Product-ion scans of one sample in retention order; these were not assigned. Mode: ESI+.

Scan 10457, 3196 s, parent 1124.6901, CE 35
1066.6547 , 100
1106.6503 , 22
1065.8298 , 21
995.6578 , 7
1106.0475 , 7
1038.5634 , 4
1067.6407 , 4
1096.6025 , 4

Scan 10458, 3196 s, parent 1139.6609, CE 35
1081.5751 , 100
1121.5669 , 40
1010.5100 , 4
1111.4802 , 4

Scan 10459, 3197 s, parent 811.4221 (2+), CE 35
736.7788 , 100
680.4684 , 58
737.5344 , 31
1165.5454 , 18
788.2826 , 13
666.4393 , 13
722.8065 , 13
793.6454 , 11
679.8184 , 9
1164.5100 , 8
1222.5497 , 7
788.9234 , 7
1066.5408 , 6
728.1567 , 6
1166.5732 , 5
995.5093 , 4
723.5624 , 4
1065.5361 , 4

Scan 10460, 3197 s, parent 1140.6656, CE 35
1082.5846 , 100
1122.5895 , 41
1081.7001 , 32
1121.5885 , 8
1011.6620 , 4
1054.5774 , 3
1112.6523 , 3

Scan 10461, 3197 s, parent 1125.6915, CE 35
1066.5493 , 100
1067.5859 , 94
1107.6277 , 26
1106.6035 , 21
995.6755 , 6
996.6111 , 6
1039.6558 , 4
1097.6111 , 4

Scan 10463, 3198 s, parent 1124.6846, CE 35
1066.6177 , 100
1106.4846 , 29
1065.8787 , 27
995.5974 , 6
1096.6133 , 4
1067.5565 , 3
1038.7220 , 3

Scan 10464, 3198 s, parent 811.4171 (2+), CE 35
736.9587 , 100
680.2658 , 47
1165.4993 , 19
788.5729 , 19
666.2728 , 13
723.0882 , 11
681.0474 , 10
794.0735 , 7
1066.4700 , 6
737.8754 , 6
1164.4601 , 6
1222.5912 , 5
1166.5848 , 5
727.9024 , 5
802.1077 , 3

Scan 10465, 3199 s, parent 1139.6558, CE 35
1081.5641 , 100
1121.5308 , 39
1010.4385 , 4
1053.4727 , 4

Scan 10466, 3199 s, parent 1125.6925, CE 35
1067.6134 , 100
1066.5771 , 48
1107.6127 , 24
1106.5999 , 12
996.6470 , 6
995.6703 , 4
1039.6036 , 4
1097.6284 , 4

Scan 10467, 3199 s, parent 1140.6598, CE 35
1082.5946 , 100
1122.5607 , 41
1081.5680 , 30
1121.7295 , 12

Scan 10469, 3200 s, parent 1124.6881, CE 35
1066.5752 , 100
1106.5941 , 28
1065.6343 , 9
995.6196 , 8
1038.5833 , 4
1096.6866 , 4
1067.6140 , 4

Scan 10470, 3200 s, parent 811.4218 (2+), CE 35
736.8269 , 100
680.5516 , 57
737.5479 , 26
788.5635 , 21
1165.5167 , 18
666.1533 , 14
723.0453 , 14
679.8080 , 10
1164.4890 , 8
1222.5646 , 8
1066.4509 , 7
727.9523 , 7
794.0074 , 7
1166.4954 , 5
802.1174 , 4
995.4106 , 3
1221.5651 , 3
793.2299 , 3

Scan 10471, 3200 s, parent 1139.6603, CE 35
1081.4711 , 100
1121.6055 , 37
1082.6719 , 5
1010.4738 , 3

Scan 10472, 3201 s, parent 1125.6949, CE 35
1067.6349 , 100
1066.7971 , 41
1107.6511 , 25
1066.0597 , 10
1106.7542 , 8
996.5929 , 7
1097.6144 , 5
995.7734 , 4

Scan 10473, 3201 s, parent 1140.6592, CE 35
1082.5750 , 100
1081.6005 , 92
1122.5896 , 44
1121.5913 , 33
1010.5222 , 4
1011.6664 , 4
1112.5640 , 4
1054.7064 , 3

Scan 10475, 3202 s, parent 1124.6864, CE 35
1066.6157 , 100
1106.6417 , 23
1065.5947 , 23
1105.8108 , 6
995.7201 , 6
1067.5310 , 4
1038.6091 , 4
1096.5903 , 3
994.7466 , 3

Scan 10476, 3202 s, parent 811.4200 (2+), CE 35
736.7764 , 100
680.2410 , 48
737.4987 , 37
788.5166 , 22
681.0269 , 17
1165.5543 , 15
722.8546 , 14
666.1055 , 11
793.6872 , 10
1066.5032 , 10
1164.6473 , 9
802.0504 , 7
1065.4429 , 7
1222.5120 , 6
666.9489 , 6
728.6345 , 4
1166.6140 , 4
727.7368 , 4

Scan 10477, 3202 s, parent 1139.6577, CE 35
1081.5173 , 100
1121.6023 , 44
1010.5459 , 4
1111.4877 , 4
1082.5803 , 3

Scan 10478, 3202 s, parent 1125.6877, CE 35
1067.5845 , 100
1066.5873 , 36
1107.6521 , 25
1106.7944 , 9
996.6195 , 6
1065.7053 , 4
995.5994 , 4
1097.7612 , 4
1039.6331 , 3

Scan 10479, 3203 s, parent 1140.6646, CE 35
1082.6208 , 100
1081.7634 , 47
1122.5829 , 45
1121.7581 , 15
1011.6112 , 4
1112.6560 , 3
1054.5612 , 3

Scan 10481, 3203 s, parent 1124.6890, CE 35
1066.6564 , 100
1106.5441 , 30
1065.8534 , 17
995.5977 , 7
1038.6909 , 4
1067.6525 , 4
1096.6091 , 3

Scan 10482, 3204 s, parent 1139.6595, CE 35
1081.5476 , 100
1121.5659 , 36
1082.6504 , 4
1053.6292 , 3

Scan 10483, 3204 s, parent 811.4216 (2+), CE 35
736.9338 , 100
680.2244 , 43
788.7529 , 18
1165.5122 , 15
722.9487 , 13
680.9693 , 11
666.1813 , 10
1164.5260 , 9
1222.5242 , 7
1066.5610 , 7
794.1407 , 6
728.1357 , 4
793.3210 , 4
737.9452 , 4
995.4544 , 4
1166.5143 , 3
1065.5142 , 3
666.9964 , 3

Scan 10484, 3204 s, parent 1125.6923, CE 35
1067.6034 , 100
1107.6399 , 26
1066.5468 , 25
1106.6836 , 6
996.6013 , 6
1097.6931 , 4
995.6050 , 4
1039.7410 , 3

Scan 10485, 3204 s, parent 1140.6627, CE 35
1082.5731 , 100
1081.5669 , 85
1122.6215 , 40
1121.6309 , 30
1011.5092 , 4
1010.5514 , 3
1054.5605 , 3

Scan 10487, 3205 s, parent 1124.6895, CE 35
1066.5173 , 100
1106.5981 , 25
995.6123 , 7
1067.5306 , 4
1096.5087 , 4
1038.6560 , 4

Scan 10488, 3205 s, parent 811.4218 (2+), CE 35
736.7745 , 100
680.3851 , 58
737.5023 , 37
788.4590 , 25
1165.5144 , 17
722.9632 , 17
666.2925 , 16
793.9446 , 11
1164.4978 , 11
1222.5260 , 7
1066.4565 , 7
1223.5918 , 5
1166.5153 , 5
793.2377 , 5
727.7916 , 5
681.4103 , 5
1221.5120 , 4
1065.3904 , 4

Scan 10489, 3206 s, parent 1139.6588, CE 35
1081.5674 , 100
1121.5399 , 37
1053.4744 , 3

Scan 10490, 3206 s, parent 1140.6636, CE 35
1082.6108 , 100
1122.5834 , 42
1081.7910 , 34
1121.7461 , 11
1011.5342 , 5
1083.6040 , 4
1054.5026 , 3
1112.5469 , 3

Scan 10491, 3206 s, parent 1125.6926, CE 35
1066.5454 , 100
1067.5935 , 77
1106.5884 , 21
1107.6061 , 21
995.6494 , 6
996.6117 , 5
1038.5747 , 3
1039.6483 , 3

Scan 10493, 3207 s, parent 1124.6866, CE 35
1066.6134 , 100
1106.4958 , 28
1065.6833 , 18
995.5842 , 7
1096.6635 , 3
1038.6001 , 3
1067.5422 , 3

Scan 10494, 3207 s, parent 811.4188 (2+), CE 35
736.7499 , 100
680.2947 , 58
737.4128 , 45
788.5169 , 33
722.9708 , 23
1165.5377 , 16
681.0535 , 15
666.3783 , 14
1066.4243 , 10
1164.5593 , 9
1222.5248 , 9
794.0883 , 9
1166.5403 , 7
728.2457 , 6
667.1470 , 5
1065.3850 , 5
1221.4957 , 5
665.7256 , 4

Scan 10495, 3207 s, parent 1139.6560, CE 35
1081.5300 , 100
1121.5662 , 40
1010.4497 , 4
1053.5699 , 3

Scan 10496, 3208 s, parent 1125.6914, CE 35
1067.6145 , 100
1066.5789 , 55
1107.5588 , 27
1106.5488 , 11
996.5713 , 6
1039.6605 , 4
1097.6338 , 4
995.5410 , 4

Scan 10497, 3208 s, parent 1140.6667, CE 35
1082.5836 , 100
1081.6082 , 79
1122.5610 , 42
1121.5598 , 27
1112.5934 , 4
1011.5673 , 4
1010.5341 , 3
1054.5967 , 3

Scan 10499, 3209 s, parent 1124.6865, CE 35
1066.6139 , 100
1065.6448 , 37
1106.6370 , 24
1105.7568 , 10
995.5417 , 7
1096.5808 , 4
994.5200 , 4
1038.6931 , 3
1067.7036 , 3

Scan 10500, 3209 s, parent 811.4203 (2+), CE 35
736.7534 , 100
680.2283 , 56
737.4812 , 28
788.5158 , 24
1165.5360 , 20
681.0135 , 18
722.9407 , 17
666.2421 , 15
793.6245 , 13
1164.5864 , 9
1066.4333 , 8
1222.5981 , 8
1166.4980 , 7
728.0412 , 7
1065.4780 , 4
1221.6311 , 4
308.2155 , 3
666.9496 , 3

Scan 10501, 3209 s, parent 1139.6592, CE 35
1081.5552 , 100
1121.5614 , 40
1010.5206 , 4
1082.6384 , 3
1053.6464 , 3
1111.6858 , 3

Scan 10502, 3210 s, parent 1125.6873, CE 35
1066.6283 , 100
1067.6030 , 59
1106.6172 , 23
1107.6445 , 17
995.6285 , 6
996.6439 , 4
1096.6052 , 3

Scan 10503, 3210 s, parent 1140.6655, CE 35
1082.5853 , 100
1122.5958 , 41
1081.5652 , 36
1121.6716 , 16
1011.6071 , 4
1083.6274 , 4

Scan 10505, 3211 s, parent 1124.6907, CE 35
1066.6003 , 100
1065.5890 , 23
1106.6398 , 21
1105.7969 , 6
995.5985 , 6
1038.6432 , 4
1096.7008 , 4

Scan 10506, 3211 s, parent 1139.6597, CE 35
1081.5867 , 100
1121.5574 , 39
1082.5201 , 4
1010.5066 , 4

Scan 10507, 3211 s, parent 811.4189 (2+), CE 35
736.8121 , 100
680.3694 , 59
737.4901 , 34
1165.4735 , 20
723.0024 , 18
666.3953 , 18
788.3066 , 17
793.6813 , 13
1164.5021 , 9
1066.5665 , 9
788.9310 , 8
1222.4937 , 7
1065.4104 , 6
1166.5530 , 5
681.4279 , 5
1221.4907 , 4
728.3500 , 3
995.4954 , 3

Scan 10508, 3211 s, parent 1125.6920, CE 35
1067.6353 , 100
1066.7941 , 34
1107.6378 , 25
1066.0376 , 11
1106.8259 , 9
996.5817 , 7
1039.6265 , 4
1097.6694 , 3

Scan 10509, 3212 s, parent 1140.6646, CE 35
1082.5784 , 100
1081.6160 , 60
1122.5527 , 40
1121.5350 , 23
1011.6826 , 4
1054.6031 , 3

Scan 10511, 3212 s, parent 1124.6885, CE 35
1066.6189 , 100
1106.5537 , 26
1065.7556 , 11
995.6042 , 7
1067.6888 , 4
1096.7001 , 4
1038.6385 , 3

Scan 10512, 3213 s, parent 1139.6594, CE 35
1081.5188 , 100
1121.5739 , 37
1010.5435 , 4
1082.5490 , 3

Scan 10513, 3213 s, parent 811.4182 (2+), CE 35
736.9340 , 100
680.2563 , 40
788.5258 , 19
680.9816 , 15
1165.5648 , 12
666.1470 , 11
793.7632 , 9
722.8318 , 8
1164.6228 , 7
1066.4987 , 6
737.8881 , 6
1222.5286 , 5
1166.4963 , 5
666.9310 , 4
995.3836 , 3

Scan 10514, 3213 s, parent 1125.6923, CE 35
1066.6367 , 100
1067.6262 , 80
1107.6028 , 22
1106.5894 , 22
995.5995 , 8
996.6826 , 6
1096.6282 , 3
1039.5962 , 3
1097.5901 , 3

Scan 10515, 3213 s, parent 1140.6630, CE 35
1082.5785 , 100
1122.4493 , 47
1081.5759 , 18
1011.4806 , 4
1054.5426 , 4
1112.4989 , 3

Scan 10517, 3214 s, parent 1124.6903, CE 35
1066.6560 , 100
1065.7671 , 26
1106.6143 , 24
995.6389 , 7
1096.6309 , 4
1038.6071 , 4
1105.8210 , 4
1067.6357 , 3

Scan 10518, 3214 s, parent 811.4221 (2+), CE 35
737.0855 , 100
680.2387 , 44
788.5091 , 24
736.4721 , 23
680.9890 , 16
1165.5066 , 14
793.7316 , 12
723.0737 , 12
1066.4375 , 8
666.2169 , 7
1164.5067 , 7
1222.5559 , 6
1166.5212 , 5
728.3585 , 5
995.4134 , 4
666.9626 , 3
1223.4980 , 3

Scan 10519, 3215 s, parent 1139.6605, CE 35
1081.5347 , 100
1121.5441 , 43
1082.5928 , 4
1010.5824 , 3
1111.7024 , 3
1053.6748 , 3

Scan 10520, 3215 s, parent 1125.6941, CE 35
1067.5686 , 100
1066.6517 , 72
1107.6218 , 29
1106.6066 , 18
1065.9263 , 13
996.6016 , 8
995.6018 , 7
1039.6147 , 4
1097.7661 , 3

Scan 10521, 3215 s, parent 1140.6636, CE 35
1082.5657 , 100
1081.5814 , 85
1122.5693 , 38
1121.5781 , 32
1011.6299 , 4
1010.5529 , 4
1054.5781 , 3
1112.6189 , 3

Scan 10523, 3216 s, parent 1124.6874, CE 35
1066.6123 , 100
1106.6969 , 24
1065.7566 , 18
995.5637 , 7
1106.0447 , 5
1038.6155 , 4
1096.5941 , 3

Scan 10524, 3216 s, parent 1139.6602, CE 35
1081.5652 , 100
1121.5612 , 37
1053.5410 , 4
1010.5238 , 3

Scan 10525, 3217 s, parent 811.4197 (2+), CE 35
736.9360 , 100
680.2464 , 36
788.5584 , 19
1165.4766 , 17
680.9967 , 12
793.6357 , 11
722.7773 , 11
666.3553 , 9
1222.4822 , 7
1164.4961 , 6
1066.4862 , 6
1166.4625 , 6
737.9691 , 5
728.0625 , 4
1065.4219 , 3
995.4183 , 3
667.1159 , 3
723.5672 , 3

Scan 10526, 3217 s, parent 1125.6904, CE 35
1067.5967 , 100
1066.6113 , 75
1107.5654 , 25
1106.5344 , 16
996.5935 , 7
995.5615 , 5
1039.6318 , 4
1097.5967 , 4

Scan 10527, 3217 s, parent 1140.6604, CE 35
1082.5548 , 100
1081.5605 , 55
1122.5898 , 41
1121.6428 , 19
1011.6128 , 5
1010.5657 , 3

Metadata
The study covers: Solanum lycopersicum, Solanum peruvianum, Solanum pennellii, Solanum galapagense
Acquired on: LTQ-FT (Thermo Fisher Scientific)
Sample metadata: organism: Solanum peruvianum; cultivar: LA0372; tissue: fruit
Project: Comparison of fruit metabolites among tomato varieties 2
